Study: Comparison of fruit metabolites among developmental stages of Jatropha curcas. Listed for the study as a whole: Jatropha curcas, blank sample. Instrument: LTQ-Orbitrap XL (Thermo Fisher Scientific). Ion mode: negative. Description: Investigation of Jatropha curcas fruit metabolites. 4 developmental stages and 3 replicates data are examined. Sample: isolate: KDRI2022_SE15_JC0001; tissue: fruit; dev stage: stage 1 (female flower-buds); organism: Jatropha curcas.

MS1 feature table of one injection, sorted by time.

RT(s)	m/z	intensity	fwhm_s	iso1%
30	218.962	7.3e6	228	-
30	220.959	4.7e6	96	-
46	160.956	2.1e6	39	-
192	160.956	1.8e6	66	-
210	220.959	4.0e6	92	-
224	220.958	4.2e6	25	-
246	218.962	6.4e6	43	-
246	220.959	4.1e6	43	-
262	160.956	1.7e6	53	-
262	207.059	1.6e6	39	-
281	158.978	6.6e6	7	-
281	462.081	1.5e6	12	17
298	472.924	1.5e6	22	45
299	586.904	1.4e6	22	-
301	272.959	2.0e7	26	24
301	158.978	1.2e7	29	3
301	386.939	9.3e6	24	33
301	500.919	5.8e6	24	-
301	501.920	3.5e6	21	-
301	502.916	3.0e6	24	39
301	159.979	1.6e6	28	11
307	278.915	3.5e6	7	22
307	392.895	2.4e6	7	34
309	210.940	4.7e6	9	10
309	330.877	1.9e6	7	27
309	398.852	1.4e6	5	-
310	354.844	1.4e6	7	23
310	336.833	1.2e6	7	-
312	262.902	6.4e6	9	10
312	314.864	5.7e6	9	11
312	218.962	2.6e6	19	7
312	434.800	1.8e6	7	18
314	142.965	1.8e6	12	-
314	457.888	1.3e6	9	10
314	412.831	1.3e6	9	11
316	194.927	1.1e7	10	-
316	292.894	1.5e6	7	-
316	435.919	1.3e6	7	-
317	446.069	1.6e6	14	16
319	232.883	4.4e6	9	-
319	180.921	3.0e6	5	-
319	330.850	2.2e6	7	-
321	368.806	1.4e6	7	-
321	164.947	1.3e6	7	-
323	316.844	2.4e6	7	-
324	264.882	2.8e6	7	-
324	302.838	2.5e6	7	-
324	386.799	1.8e6	9	-
328	112.986	1.6e6	12	-
328	280.908	1.3e6	12	-
330	259.022	1.6e6	9	5
330	364.869	1.4e6	10	-
331	212.921	8.3e6	16	3
331	296.882	7.7e6	12	4
331	380.843	5.9e6	12	5
331	464.804	4.0e6	10	6
331	548.765	2.7e6	10	7
331	632.726	1.8e6	10	-
331	565.047	1.4e6	7	17
331	716.688	1.3e6	9	12
333	128.959	2.4e7	10	2
335	516.775	1.6e6	9	-
337	180.931	9.2e6	7	-
337	264.892	6.1e6	9	-
337	348.853	4.8e6	9	2
337	316.863	3.2e6	7	-
337	400.824	3.1e6	7	-
337	432.814	3.1e6	9	-
337	142.975	2.2e6	11	-
337	232.902	2.1e6	7	-
337	484.785	2.1e6	7	-
338	128.959	2.1e7	12	-
340	118.931	2.7e6	7	-
340	173.104	1.7e6	5	-
342	170.902	1.7e6	7	-
344	108.902	1.9e6	7	-
344	350.965	1.7e6	8	5
345	215.033	4.5e7	8	6
345	395.096	3.2e6	8	10
345	209.030	2.9e6	5	-
345	288.965	2.9e6	7	7
347	132.030	1.3e7	8	4
347	312.093	4.6e6	7	8
347	191.020	3.4e6	7	5
347	277.033	3.3e6	8	5
347	389.093	1.5e6	8	-
349	230.007	3.8e6	7	-
350	194.946	2.8e6	10	-
350	357.103	1.8e6	12	11
352	186.965	8.1e6	10	2
352	599.122	3.0e6	10	18
352	145.062	3.0e6	9	4
352	235.057	2.4e6	9	6
352	243.038	2.1e6	10	5
352	181.038	1.9e6	9	-
352	216.939	1.8e6	9	3
354	591.140	2.5e6	9	19
354	178.983	1.6e6	10	-
354	359.083	1.4e6	8	10
355	501.145	6.0e6	25	18
